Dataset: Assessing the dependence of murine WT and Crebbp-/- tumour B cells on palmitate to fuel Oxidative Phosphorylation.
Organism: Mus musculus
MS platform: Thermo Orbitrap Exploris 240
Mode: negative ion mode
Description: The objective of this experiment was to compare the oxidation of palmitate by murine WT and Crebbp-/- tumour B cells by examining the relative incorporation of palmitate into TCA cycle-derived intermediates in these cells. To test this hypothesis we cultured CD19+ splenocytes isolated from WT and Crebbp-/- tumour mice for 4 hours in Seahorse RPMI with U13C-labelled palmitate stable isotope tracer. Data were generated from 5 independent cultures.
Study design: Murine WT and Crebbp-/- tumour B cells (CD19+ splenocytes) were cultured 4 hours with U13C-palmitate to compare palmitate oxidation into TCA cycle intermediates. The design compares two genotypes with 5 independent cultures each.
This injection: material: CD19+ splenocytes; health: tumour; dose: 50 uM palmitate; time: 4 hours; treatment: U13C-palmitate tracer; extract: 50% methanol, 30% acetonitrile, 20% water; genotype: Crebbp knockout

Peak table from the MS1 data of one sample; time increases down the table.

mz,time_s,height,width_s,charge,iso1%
347.216,754,5.9e4,10,-,-
301.051,754,4.9e4,13,-,-
343.063,754,4.6e4,28,-,-
253.077,754,4.4e4,13,-,-
445.193,754,4.4e4,9,-,-
331.010,754,4.1e4,16,-,-
174.101,754,4.0e4,11,-,-
467.175,754,3.9e4,9,-,-
295.034,755,5.3e4,13,-,-
391.040,755,4.8e4,15,-,-
130.061,755,4.7e4,186,-,-
309.028,755,4.7e4,12,-,-
165.058,756,8.3e4,9,-,-
444.199,756,4.4e4,158,-,-
337.027,756,4.1e4,13,-,-
413.022,756,3.6e4,14,-,-
195.906,758,5.2e5,4,-,-
272.883,758,4.2e5,4,-,-
192.911,758,1.7e5,4,-,-
164.035,759,3.8e4,214,-,-
174.955,760,4.7e4,157,-,-
293.176,762,4.7e4,207,-,-
173.958,764,6.7e4,159,-,-
240.022,767,5.7e4,184,-,-
272.883,768,2.3e5,4,-,-
170.082,768,4.3e4,282,-,-
191.020,772,6.2e5,58,-,-
81.046,774,5.8e5,19,-,-
162.960,775,6.5e4,26,-,-
341.971,775,3.6e4,86,-,-
195.033,778,9.7e4,53,-,-
181.062,778,3.6e4,94,-,-
258.891,779,6.2e4,133,-,-
117.929,780,2.6e5,4,-,-
114.934,780,1.1e5,4,-,-
192.911,780,1.0e5,9,-,-
118.927,780,6.3e4,9,-,-
195.906,781,3.1e5,9,1,12
272.883,781,2.3e5,7,-,-
273.883,781,5.4e4,10,-,-
196.903,783,4.6e4,7,-,-
165.058,787,8.0e4,13,-,-
162.960,787,5.8e4,13,-,-
272.883,791,5.3e5,6,-,-
117.929,791,3.9e5,6,-,-
192.911,791,2.3e5,6,-,-
114.934,791,1.9e5,4,-,-
196.903,791,9.6e4,6,-,-
143.916,793,5.2e4,8,-,-
81.046,795,5.2e5,9,-,-
266.038,797,4.8e4,174,-,-
162.960,800,6.9e4,21,-,-
172.958,803,5.3e5,7,-,-
117.929,805,4.8e5,4,-,-
114.934,805,2.2e5,6,-,-
118.918,805,8.1e4,4,-,-
143.916,805,6.4e4,6,-,-
74.994,806,9.6e4,252,-,-
73.030,808,4.9e5,100,-,-
234.926,808,4.0e4,114,-,-
238.128,811,5.0e4,249,-,-
165.058,812,8.0e4,20,-,-
355.098,812,4.7e4,128,-,-
114.934,813,7.6e4,4,-,-
117.929,817,3.0e5,5,-,-
114.934,817,1.3e5,5,-,-
118.927,817,9.0e4,6,-,-
272.883,823,1.6e5,4,-,-
73.030,826,4.6e5,15,-,-
90.971,826,3.4e5,276,-,-
117.929,828,2.9e5,4,-,-
114.934,828,1.2e5,6,-,-
118.927,828,7.4e4,9,-,-
81.046,831,5.0e5,9,-,-
406.902,832,7.1e4,82,-,-
165.058,834,7.8e4,24,-,-
154.960,835,4.0e4,92,-,-
92.035,836,3.3e5,300,-,-
305.994,839,6.4e4,185,-,-
195.906,841,3.1e5,8,-,-
117.929,841,2.3e5,4,-,-
272.883,841,2.2e5,7,-,-
114.934,841,1.1e5,4,-,-
118.927,841,5.1e4,6,-,-
273.883,843,4.3e4,8,-,-
196.903,843,4.1e4,8,-,-
239.140,844,2.0e5,317,1,15
162.960,846,7.6e4,11,-,-
117.929,849,1.4e5,4,-,-
114.934,849,6.4e4,5,-,-
162.960,850,7.7e4,4,-,-
172.958,852,4.9e5,43,-,-
328.925,852,1.1e5,109,-,-
250.037,855,8.4e4,231,-,-
272.883,858,1.1e5,7,-,-
162.960,859,9.4e4,10,-,-
314.886,861,5.4e4,79,-,-
172.970,862,1.1e5,106,-,-
89.024,863,4.1e5,13,-,-
354.878,863,4.1e4,44,-,-
110.072,863,3.6e4,176,-,-
96.970,864,7.3e5,7,-,-
73.030,867,4.7e5,12,-,-
250.948,867,1.5e5,115,-,-
580.258,867,4.9e4,233,-,-
81.046,868,4.5e5,12,-,-
162.960,868,1.2e5,10,-,-
96.970,870,7.2e5,12,-,-
165.058,871,7.4e4,15,-,-
206.047,872,2.2e5,243,-,-
254.919,872,9.7e4,97,-,-
140.966,872,4.5e4,136,-,-
73.030,873,4.4e5,7,-,-
94.993,873,3.2e5,124,-,-
156.943,873,1.4e5,140,-,-
195.906,874,2.5e5,4,-,-
272.883,874,1.3e5,4,-,-
130.061,874,5.0e4,109,-,-
162.960,876,1.8e5,7,-,-
194.952,880,9.2e4,50,-,-
162.960,881,2.7e5,5,-,-
76.988,881,4.4e4,6,-,-
81.046,881,4.4e5,11,-,-
280.873,881,5.5e4,29,-,-
192.911,881,4.4e4,6,-,-
294.911,883,4.3e4,53,-,-
234.945,884,5.7e4,24,-,-
347.987,884,4.8e4,36,-,-
228.932,886,5.6e5,8,-,-
89.024,886,4.2e5,11,-,-
222.915,886,1.7e5,66,-,-
272.019,886,1.1e5,40,-,-
96.970,887,5.8e5,22,-,-
180.958,888,1.1e5,43,-,-
204.913,888,6.1e4,26,-,-
196.936,888,5.8e4,30,-,-
346.845,889,4.9e4,14,-,-
246.930,890,1.2e5,21,-,-
224.916,891,2.1e5,23,-,-
244.906,891,8.3e4,19,-,-
300.917,891,4.8e4,17,-,-
262.907,892,1.9e5,20,-,-
264.908,892,1.6e5,16,-,-
377.983,892,1.6e5,16,-,-
310.878,892,7.9e4,14,-,-
312.902,892,5.5e4,14,-,-
312.011,893,2.4e5,23,-,-
328.879,893,1.9e5,15,-,-
394.851,893,1.4e5,10,-,-
352.894,893,7.0e4,17,-,-
350.870,893,6.4e4,13,-,-
286.922,893,6.0e4,17,-,-
306.922,893,5.7e4,17,-,-
283.906,893,4.2e4,9,-,-
417.975,894,1.1e5,13,-,-
330.880,894,1.0e5,14,-,-
304.901,894,9.0e4,10,-,-
483.947,894,8.3e4,9,-,-
320.874,894,4.2e4,10,-,-
370.872,895,1.8e5,10,-,-
436.844,895,1.6e5,8,-,-
434.843,895,9.1e4,10,-,-
372.893,895,8.5e4,10,-,-
611.956,895,7.8e4,9,-,-
500.815,895,7.6e4,9,-,-
250.920,895,6.0e4,8,-,-
331.894,895,5.7e4,7,-,-
258.909,895,5.6e4,8,-,-
456.834,895,5.1e4,8,-,-
527.973,895,4.7e4,13,-,-
606.779,895,4.4e4,5,-,-
352.863,895,4.2e4,8,-,-
523.940,895,3.8e4,9,-,-
188.939,896,6.9e5,8,-,-
344.877,896,1.7e5,8,-,-
291.895,896,1.6e5,9,-,-
336.889,896,1.1e5,7,-,-
303.903,896,1.0e5,8,-,-
120.972,896,8.2e4,16,-,-
458.826,896,7.2e4,7,-,-
416.842,896,7.0e4,13,-,-
373.885,896,6.6e4,8,-,-
418.866,896,5.9e4,10,-,-
375.869,896,4.9e4,7,-,-
210.081,896,4.8e4,10,-,-
629.904,896,4.2e4,7,-,-
542.809,896,4.0e4,8,-,-
412.886,896,3.9e4,6,-,-
524.830,896,3.9e4,6,-,-
648.773,896,3.7e4,6,-,-
397.859,897,1.8e5,7,-,-
396.861,897,1.7e5,7,-,-
376.865,897,1.7e5,7,-,-
450.841,897,1.7e5,7,-,-
417.855,897,1.5e5,9,1,27
311.891,897,1.3e5,8,-,-
503.824,897,1.1e5,7,-,-
323.883,897,1.1e5,9,-,-
409.867,897,1.0e5,7,-,-
356.885,897,9.9e4,8,-,-
